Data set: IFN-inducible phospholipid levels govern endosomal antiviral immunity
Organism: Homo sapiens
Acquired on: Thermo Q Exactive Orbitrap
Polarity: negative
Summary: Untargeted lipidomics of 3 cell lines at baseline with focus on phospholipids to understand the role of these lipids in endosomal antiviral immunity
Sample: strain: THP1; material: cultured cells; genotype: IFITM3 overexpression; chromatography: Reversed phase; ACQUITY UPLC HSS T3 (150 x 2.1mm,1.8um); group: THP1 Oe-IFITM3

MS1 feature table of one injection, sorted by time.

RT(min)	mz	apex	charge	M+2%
15.43	335.858	1.0e4	-	-
15.43	293.811	9.4e3	-	-
15.43	312.910	9.2e3	-	-
15.43	217.900	7.4e3	-	-
15.43	308.911	6.9e3	-	-
15.43	362.052	6.8e3	-	-
15.46	202.904	1.2e5	-	-
15.46	201.905	1.2e5	-	-
15.46	198.905	1.0e5	-	-
15.46	206.906	8.4e4	-	-
15.46	200.904	6.1e4	-	-
15.46	214.852	5.2e4	-	-
15.46	505.991	5.2e4	-	-
15.46	236.894	4.3e4	-	-
15.46	184.859	3.8e4	-	-
15.46	234.893	3.5e4	-	-
15.46	191.020	3.1e4	-	-
15.46	233.895	3.0e4	-	-
15.46	196.895	3.0e4	-	-
15.46	230.896	2.6e4	-	-
15.46	216.880	2.6e4	-	-
15.46	224.881	2.1e4	-	-
15.46	235.895	2.0e4	-	-
15.46	238.897	1.9e4	-	-
15.46	221.879	1.8e4	-	-
15.46	242.861	1.7e4	-	-
15.46	611.148	1.7e4	-	-
15.46	213.847	1.6e4	-	-
15.46	482.964	1.4e4	-	-
15.46	292.809	1.3e4	-	-
15.46	291.810	1.3e4	-	-
15.46	209.881	1.2e4	-	-
15.46	387.028	1.1e4	-	-
15.46	448.006	1.0e4	-	-
15.46	402.013	9.6e3	-	-
15.46	380.950	9.4e3	-	-
15.46	288.811	8.2e3	-	-
15.46	320.915	7.3e3	-	-
15.46	667.068	7.0e3	-	-
15.46	150.889	6.3e3	-	-
15.46	232.966	5.9e3	-	-
15.48	203.905	7.3e4	-	-
15.48	222.879	4.9e4	-	-
15.48	187.889	4.3e4	-	-
15.48	184.890	4.0e4	-	-
15.48	220.878	3.1e4	-	-
15.48	189.889	3.0e4	-	-
15.48	248.974	2.8e4	-	-
15.48	192.890	2.7e4	-	-
15.48	186.888	2.5e4	-	-
15.48	174.947	1.8e4	-	-
15.48	232.894	1.6e4	-	-
15.48	384.948	1.2e4	-	-
15.48	314.908	1.2e4	-	-
15.48	506.904	8.0e3	-	-
15.48	382.948	6.9e3	-	-
15.48	253.182	6.7e3	-	-
15.48	163.890	6.7e3	-	-
15.48	274.851	6.2e3	-	-
15.48	246.961	6.2e3	-	-
15.48	318.878	5.8e3	-	-
15.48	310.911	5.2e3	-	-
15.50	338.990	1.5e5	1	-
15.50	190.888	6.1e4	-	-
15.50	282.959	4.9e4	-	-
15.50	188.888	3.9e4	-	-
15.50	219.879	3.1e4	-	-
15.50	164.957	2.2e4	-	-
15.50	360.972	2.1e4	-	-
15.50	260.893	2.0e4	-	-
15.50	268.943	1.9e4	-	-
15.50	218.878	1.8e4	-	-
15.50	386.949	1.7e4	-	-
15.50	221.025	1.6e4	-	-
15.50	442.019	1.6e4	-	-
15.50	286.935	1.4e4	-	-
15.50	194.947	1.4e4	-	-
15.50	198.918	1.3e4	-	-
15.50	176.936	1.3e4	-	-
15.50	446.966	1.1e4	-	-
15.50	383.949	1.1e4	-	-
15.50	179.014	1.0e4	-	-
15.50	354.959	9.5e3	-	-
15.50	184.986	9.2e3	-	-
15.50	291.009	7.1e3	-	-
15.50	305.070	4.6e3	-	-
15.53	264.953	6.8e4	-	-
15.53	364.962	2.6e4	-	-
15.53	298.933	1.7e4	-	-
15.53	336.889	1.6e4	-	-
15.53	260.977	1.3e4	-	-
15.53	200.955	1.2e4	-	-
15.53	456.848	7.3e3	-	-
15.53	348.960	6.8e3	-	-
15.53	380.853	6.4e3	-	-
15.53	506.993	6.1e3	-	-
15.53	351.959	5.7e3	-	-
15.53	432.950	5.5e3	-	-
15.53	500.812	5.4e3	-	-
15.55	178.973	4.7e4	-	-
